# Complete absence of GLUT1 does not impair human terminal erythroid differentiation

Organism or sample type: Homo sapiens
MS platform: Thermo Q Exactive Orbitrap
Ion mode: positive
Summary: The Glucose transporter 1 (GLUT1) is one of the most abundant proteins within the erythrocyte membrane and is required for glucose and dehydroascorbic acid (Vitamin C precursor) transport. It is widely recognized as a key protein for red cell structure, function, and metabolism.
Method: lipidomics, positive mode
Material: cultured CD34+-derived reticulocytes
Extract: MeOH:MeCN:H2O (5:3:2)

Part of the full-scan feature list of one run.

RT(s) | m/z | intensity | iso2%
40 | 268.1040 | 2.6e4 | -
41 | 452.2189 | 7.9e4 | -
41 | 297.1591 | 6.9e4 | -
41 | 510.2724 | 6.1e4 | -
41 | 233.1900 | 3.1e4 | -
42 | 268.9146 | 3.4e4 | -
42 | 292.9596 | 3.0e4 | -
42 | 160.9014 | 2.5e4 | -
42 | 246.9331 | 1.8e4 | -
44 | 262.9821 | 1.2e5 | -
44 | 362.9571 | 4.7e4 | -
44 | 288.9921 | 4.1e4 | -
44 | 308.9334 | 2.7e4 | -
44 | 330.0085 | 2.1e4 | -
44 | 278.9548 | 1.9e4 | -
45 | 395.2425 | 1.1e5 | -
45 | 417.2253 | 9.3e4 | -
45 | 280.9547 | 5.0e4 | -
45 | 233.1492 | 4.9e4 | -
45 | 180.9784 | 4.3e4 | -
45 | 193.1224 | 3.8e4 | -
45 | 146.1176 | 3.4e4 | -
45 | 378.9311 | 3.1e4 | -
45 | 220.9414 | 2.8e4 | -
45 | 449.9813 | 2.2e4 | -
45 | 630.1939 | 2.1e4 | -
45 | 524.9638 | 2.0e4 | -
45 | 364.9517 | 2.0e4 | -
45 | 1056.2883 | 1.8e4 | -
46 | 163.1113 | 1.3e5 | -
46 | 359.3266 | 7.6e4 | -
46 | 433.1986 | 6.9e4 | -
46 | 241.0361 | 4.2e4 | -
46 | 249.0014 | 3.0e4 | -
46 | 155.1067 | 2.5e4 | -
46 | 203.0764 | 2.2e4 | -
46 | 331.2091 | 2.2e4 | -
46 | 240.9755 | 2.2e4 | -
47 | 146.1652 | 1.3e5 | -
47 | 142.0350 | 6.5e4 | -
47 | 166.0516 | 4.6e4 | -
47 | 169.1336 | 3.9e4 | -
47 | 243.2180 | 3.2e4 | -
49 | 769.5396 | 1.2e5 | -
49 | 304.9659 | 2.6e4 | -
49 | 268.0609 | 1.8e4 | -
50 | 391.1880 | 1.4e5 | -
50 | 375.2141 | 1.1e5 | -
50 | 223.0967 | 8.4e4 | -
51 | 269.2337 | 1.6e4 | -
53 | 206.0775 | 4.2e4 | -
53 | 241.0495 | 2.5e4 | -
54 | 409.3426 | 7.6e4 | -
54 | 222.0550 | 4.9e4 | -
54 | 447.2980 | 4.2e4 | -
54 | 293.2089 | 3.7e4 | -
54 | 431.3249 | 3.4e4 | -
54 | 703.2135 | 3.0e4 | -
54 | 181.0331 | 1.8e4 | -
54 | 445.1202 | 1.6e4 | -
54 | 289.1624 | 1.2e4 | -
55 | 420.3320 | 1.0e5 | -
55 | 180.1471 | 6.9e4 | -
55 | 271.2268 | 6.7e4 | -
55 | 441.2612 | 4.3e4 | -
55 | 464.3585 | 4.3e4 | -
55 | 227.1061 | 3.7e4 | -
55 | 241.0258 | 3.2e4 | -
55 | 425.2876 | 2.8e4 | -
55 | 461.3585 | 2.0e4 | -
55 | 278.9559 | 1.9e4 | -
55 | 243.1186 | 1.9e4 | -
55 | 1179.2083 | 1.9e4 | -
57 | 397.2354 | 6.6e4 | -
57 | 244.1031 | 5.7e4 | -
57 | 376.3059 | 5.6e4 | -
57 | 381.2614 | 4.9e4 | -
57 | 191.1795 | 3.3e4 | -
57 | 152.1071 | 1.3e4 | -
58 | 197.1175 | 1.5e4 | -
58 | 295.1904 | 1.4e4 | -
58 | 309.2271 | 1.4e4 | -
58 | 160.0455 | 1.3e4 | -
59 | 140.0019 | 1.4e5 | -
59 | 159.1686 | 1.2e5 | -
59 | 179.0353 | 4.3e4 | -
59 | 183.0616 | 4.2e4 | -
59 | 235.0499 | 3.6e4 | -
59 | 156.1496 | 3.1e4 | -
59 | 198.0311 | 1.7e4 | -
59 | 233.0344 | 1.6e4 | -
59 | 202.0561 | 1.3e4 | -
60 | 270.3156 | 1.5e5 | -
60 | 352.2247 | 1.3e5 | -
60 | 236.2373 | 4.6e4 | -
60 | 226.1093 | 2.9e4 | -
60 | 1054.2970 | 1.9e4 | -
60 | 197.1286 | 1.3e4 | -
62 | 157.0046 | 2.0e4 | -
62 | 311.1853 | 1.8e4 | -
62 | 215.0576 | 1.6e4 | -
62 | 1040.2459 | 1.4e4 | -
63 | 279.2319 | 1.2e5 | -
63 | 233.0544 | 8.8e4 | -
63 | 295.2268 | 6.7e4 | -
63 | 158.0126 | 4.8e4 | -
64 | 241.0859 | 1.4e5 | -
64 | 176.9831 | 4.4e4 | -
64 | 128.1071 | 3.7e4 | -
64 | 253.2161 | 2.9e4 | -
64 | 282.9494 | 1.4e4 | -
66 | 157.9746 | 3.9e4 | -
66 | 719.4657 | 3.4e4 | -
66 | 263.1340 | 2.7e4 | -
66 | 763.4923 | 2.3e4 | -
66 | 235.2056 | 1.8e4 | -
66 | 159.9701 | 1.6e4 | -
66 | 267.2318 | 1.6e4 | -
67 | 277.2163 | 7.2e4 | -
67 | 252.2297 | 5.5e4 | -
67 | 697.4524 | 4.1e4 | -
67 | 303.2319 | 3.8e4 | -
67 | 696.4420 | 3.7e4 | -
67 | 200.0230 | 3.5e4 | -
67 | 294.1780 | 3.2e4 | -
67 | 317.2085 | 3.2e4 | -
67 | 675.4404 | 2.9e4 | -
67 | 1176.2102 | 2.2e4 | -
67 | 240.0277 | 1.7e4 | -
67 | 251.1855 | 1.4e4 | -
67 | 197.0220 | 1.4e4 | -
68 | 631.4136 | 3.5e4 | -
68 | 365.1360 | 3.4e4 | -
68 | 177.0800 | 1.6e4 | -
68 | 166.0864 | 1.5e4 | -
70 | 288.2533 | 7.0e4 | -
70 | 235.1696 | 6.5e4 | -
70 | 354.2403 | 2.4e4 | -
70 | 139.0179 | 2.0e4 | -
70 | 283.1750 | 1.8e4 | -
70 | 267.1585 | 1.6e4 | -
70 | 281.1745 | 1.6e4 | -
70 | 239.0934 | 1.5e4 | -
70 | 253.1800 | 1.5e4 | -
71 | 249.2050 | 9.9e4 | -
71 | 184.1697 | 3.5e4 | -
72 | 377.1965 | 1.3e5 | -
72 | 297.2420 | 9.0e4 | -
72 | 400.2221 | 7.4e4 | -
72 | 399.1784 | 6.8e4 | -
72 | 213.1850 | 1.9e4 | -
73 | 262.2529 | 1.6e5 | -
73 | 254.2478 | 8.1e4 | -
73 | 360.2296 | 5.8e4 | -
73 | 272.2584 | 3.7e4 | -
73 | 175.9853 | 3.2e4 | -
73 | 174.0311 | 2.1e4 | -
73 | 209.1279 | 1.6e4 | -
75 | 351.0993 | 1.3e5 | -
75 | 422.2569 | 9.2e4 | -
75 | 221.1536 | 7.7e4 | -
75 | 366.2404 | 6.0e4 | -
75 | 371.1962 | 3.2e4 | -
75 | 199.0391 | 2.8e4 | -
75 | 541.3525 | 2.7e4 | -
75 | 462.2923 | 2.7e4 | -
75 | 546.3202 | 2.0e4 | -
75 | 416.1962 | 2.0e4 | -
75 | 258.0887 | 1.8e4 | -
75 | 263.1458 | 1.7e4 | -
75 | 245.2265 | 1.7e4 | -
76 | 489.3898 | 8.6e4 | -
76 | 469.2927 | 8.3e4 | -
76 | 528.4106 | 6.8e4 | -
76 | 220.0278 | 1.8e4 | -
77 | 404.3370 | 1.6e5 | -
77 | 219.2108 | 1.2e5 | -
77 | 425.2661 | 9.1e4 | -
77 | 484.3843 | 8.8e4 | -
77 | 150.0267 | 6.8e4 | -
77 | 223.0968 | 5.8e4 | -
77 | 265.1435 | 4.4e4 | -
77 | 210.0842 | 3.3e4 | -
77 | 305.2473 | 2.7e4 | -
77 | 217.0257 | 2.6e4 | -
77 | 221.1235 | 2.3e4 | -
77 | 200.0041 | 2.1e4 | -
77 | 210.1966 | 2.0e4 | -
77 | 175.0011 | 1.7e4 | -
79 | 337.2737 | 1.2e5 | -
79 | 550.2777 | 1.1e5 | -
79 | 267.1719 | 8.9e4 | -
79 | 440.3584 | 8.3e4 | -
79 | 361.2737 | 8.2e4 | -
79 | 158.0489 | 3.2e4 | -
79 | 173.0962 | 1.5e4 | -
80 | 281.1735 | 3.9e4 | -
80 | 185.1173 | 3.0e4 | -
80 | 172.9757 | 3.0e4 | -
80 | 228.2203 | 2.7e4 | -
81 | 632.1713 | 1.4e5 | -
81 | 398.3265 | 1.2e5 | -
81 | 280.2636 | 6.5e4 | -
81 | 248.0652 | 6.4e4 | -
81 | 465.3453 | 5.7e4 | -
81 | 231.0387 | 5.1e4 | -
81 | 190.0121 | 4.6e4 | -
81 | 177.0435 | 4.3e4 | -
81 | 249.0630 | 4.1e4 | -
81 | 185.0858 | 2.9e4 | -
81 | 299.1637 | 2.9e4 | -
81 | 250.0607 | 2.7e4 | -
81 | 192.0074 | 2.0e4 | -
81 | 233.0342 | 1.9e4 | -
81 | 660.3533 | 1.8e4 | -
81 | 232.0366 | 1.7e4 | -
81 | 197.0220 | 1.7e4 | -
81 | 191.0099 | 1.4e4 | -
83 | 391.7798 | 4.3e4 | -
83 | 578.2726 | 4.3e4 | -
83 | 291.2539 | 3.8e4 | -
83 | 782.5515 | 3.3e4 | -
83 | 343.1541 | 1.6e4 | -
83 | 202.9942 | 1.6e4 | -
84 | 810.5563 | 9.4e4 | -
84 | 233.1900 | 2.4e4 | -
84 | 229.1437 | 1.8e4 | -
85 | 766.5307 | 1.4e5 | -
85 | 386.3264 | 7.2e4 | -
85 | 846.5485 | 6.1e4 | -
85 | 246.1373 | 5.0e4 | -
85 | 265.2529 | 1.7e4 | -
85 | 169.1224 | 1.7e4 | -
85 | 197.1174 | 1.6e4 | -
86 | 616.1767 | 1.5e5 | -
86 | 722.5043 | 1.5e5 | -
86 | 325.3213 | 1.3e5 | -
86 | 523.3416 | 7.3e4 | -
86 | 398.2662 | 4.4e4 | -
86 | 143.1543 | 3.7e4 | -
86 | 321.2407 | 3.1e4 | -
86 | 848.5624 | 2.5e4 | -
86 | 433.3313 | 2.4e4 | -
86 | 704.2116 | 2.3e4 | -
86 | 127.1231 | 2.2e4 | -
86 | 293.2107 | 1.5e4 | -
88 | 247.2420 | 1.5e5 | -
88 | 424.2197 | 1.3e5 | -
88 | 494.3243 | 9.8e4 | -
88 | 299.2581 | 8.8e4 | -
88 | 185.0822 | 7.4e4 | -
88 | 440.1937 | 7.4e4 | -
88 | 452.3121 | 4.1e4 | -
88 | 462.2460 | 3.9e4 | -
88 | 438.3091 | 3.7e4 | -
88 | 183.0782 | 3.7e4 | -
88 | 176.1394 | 3.6e4 | -
88 | 260.0806 | 3.5e4 | -
88 | 181.0648 | 2.2e4 | -
88 | 239.2005 | 2.1e4 | -
88 | 241.1798 | 1.9e4 | -
88 | 174.1125 | 1.8e4 | -
88 | 225.1486 | 1.8e4 | -
88 | 186.1488 | 1.7e4 | -
88 | 230.1751 | 1.7e4 | -
88 | 399.2281 | 1.6e4 | -
88 | 267.1954 | 1.6e4 | -
89 | 668.0740 | 5.2e4 | -
89 | 281.2475 | 4.2e4 | -
89 | 1117.2437 | 3.0e4 | -
89 | 201.0023 | 2.8e4 | -
89 | 202.1289 | 2.0e4 | -
89 | 262.1498 | 1.9e4 | -
89 | 251.1854 | 1.9e4 | -
90 | 590.4261 | 1.6e5 | -
90 | 186.0795 | 1.0e5 | -
90 | 574.3162 | 5.6e4 | -
90 | 355.0699 | 3.0e4 | -
90 | 263.2369 | 3.0e4 | -
90 | 372.1011 | 2.8e4 | -
90 | 1056.2870 | 1.8e4 | -
90 | 1055.2987 | 1.6e4 | -
92 | 546.4000 | 1.3e5 | -
92 | 341.1087 | 6.8e4 | -
92 | 642.3419 | 5.5e4 | -
92 | 524.2987 | 5.4e4 | -
92 | 161.0659 | 5.3e4 | -
92 | 227.2007 | 4.1e4 | -
92 | 134.1176 | 3.1e4 | -
92 | 430.2587 | 3.0e4 | -
92 | 419.3153 | 2.4e4 | -
92 | 267.2318 | 2.3e4 | -
92 | 161.0143 | 2.3e4 | -
92 | 293.2475 | 2.3e4 | -
93 | 412.3418 | 1.3e5 | -
93 | 524.2752 | 1.2e5 | -
93 | 982.2783 | 2.7e4 | -
94 | 284.2948 | 1.7e5 | -
94 | 542.3220 | 1.2e5 | -
94 | 389.3048 | 1.1e5 | -
94 | 688.5204 | 9.9e4 | -
94 | 458.3473 | 8.0e4 | -
94 | 578.3089 | 7.5e4 | -
94 | 403.2312 | 6.6e4 | -
94 | 426.2355 | 3.5e4 | -
94 | 199.1693 | 3.4e4 | -
94 | 316.2847 | 2.9e4 | -
94 | 318.3002 | 2.7e4 | -
94 | 986.2346 | 2.7e4 | -
94 | 264.1723 | 1.9e4 | -
96 | 316.3211 | 1.6e5 | -
96 | 644.4940 | 1.2e5 | -
96 | 483.2732 | 1.2e5 | -
96 | 280.2614 | 7.5e4 | -
96 | 266.2841 | 5.4e4 | -
96 | 511.3037 | 4.8e4 | -
96 | 420.2275 | 4.3e4 | -
96 | 369.1249 | 4.3e4 | -
96 | 184.1333 | 1.4e4 | -
97 | 600.4680 | 1.4e5 | -
97 | 394.2716 | 8.6e4 | -
97 | 283.2264 | 2.9e4 | -
97 | 507.2860 | 2.3e4 | -
97 | 413.2314 | 1.8e4 | -
97 | 197.1174 | 1.8e4 | -
98 | 556.4418 | 1.7e5 | -
98 | 570.3557 | 3.8e4 | -
98 | 702.3989 | 3.8e4 | -
100 | 548.3173 | 1.3e5 | -
100 | 267.1226 | 7.1e4 | -
101 | 415.3205 | 1.1e5 | -
101 | 662.3659 | 4.5e4 | -
101 | 285.2424 | 3.6e4 | -
101 | 490.3166 | 3.2e4 | -
101 | 489.3177 | 2.9e4 | -
101 | 746.5621 | 2.5e4 | -
101 | 906.2590 | 2.3e4 | -
101 | 139.0754 | 1.9e4 | -
101 | 1176.2091 | 1.8e4 | -
102 | 313.3212 | 1.6e5 | -
102 | 608.3557 | 8.5e4 | -
102 | 286.3103 | 8.3e4 | -
102 | 658.5096 | 7.2e4 | -
102 | 702.5359 | 4.1e4 | -
102 | 722.4596 | 3.6e4 | -
102 | 674.2181 | 3.5e4 | -
102 | 828.5375 | 3.4e4 | -
102 | 445.2917 | 3.2e4 | -
102 | 218.0701 | 2.9e4 | -
102 | 309.2272 | 2.1e4 | -
102 | 139.1118 | 1.8e4 | -
103 | 316.3210 | 1.5e5 | -
103 | 680.3768 | 1.4e5 | -
103 | 813.5200 | 1.1e5 | -
103 | 372.3472 | 1.1e5 | -
103 | 614.4835 | 9.4e4 | -
103 | 750.5253 | 6.5e4 | -
103 | 380.3369 | 5.2e4 | -
103 | 676.4178 | 4.3e4 | -
103 | 831.5563 | 3.0e4 | -
103 | 220.0279 | 2.1e4 | -
103 | 265.2161 | 1.8e4 | -
105 | 706.4520 | 1.2e5 | -
105 | 363.3106 | 5.3e4 | -
105 | 408.3622 | 4.0e4 | -
105 | 474.2690 | 2.7e4 | -
105 | 241.1224 | 2.2e4 | -
105 | 197.1537 | 2.0e4 | -
105 | 199.1805 | 1.9e4 | -
106 | 339.2894 | 1.6e5 | -
106 | 620.3919 | 9.0e4 | -
106 | 620.4284 | 6.3e4 | -
106 | 319.2842 | 5.8e4 | -
106 | 692.4485 | 5.1e4 | -
106 | 634.3708 | 4.2e4 | -
106 | 762.4560 | 4.0e4 | -
107 | 526.4314 | 1.6e5 | -
107 | 570.4574 | 1.4e5 | -
107 | 690.4329 | 9.2e4 | -
107 | 311.1042 | 5.2e4 | -
107 | 463.3168 | 5.1e4 | -
107 | 421.2249 | 4.7e4 | -
107 | 487.3165 | 3.7e4 | -
107 | 503.3338 | 3.1e4 | -
107 | 384.3579 | 2.9e4 | -
107 | 199.0755 | 2.3e4 | -
107 | 229.1436 | 2.3e4 | -
107 | 235.2056 | 2.0e4 | -
109 | 367.3361 | 1.6e5 | -
109 | 747.4778 | 1.2e5 | -
109 | 720.4080 | 5.9e4 | -
109 | 459.3069 | 3.7e4 | -
110 | 297.0825 | 1.7e5 | -
110 | 223.0637 | 1.5e5 | -
110 | 336.3260 | 1.5e5 | -
110 | 532.3337 | 1.0e5 | -
110 | 303.2319 | 1.0e5 | -
110 | 412.3898 | 9.6e4 | -
110 | 237.1122 | 8.8e4 | -
110 | 445.1202 | 7.8e4 | -
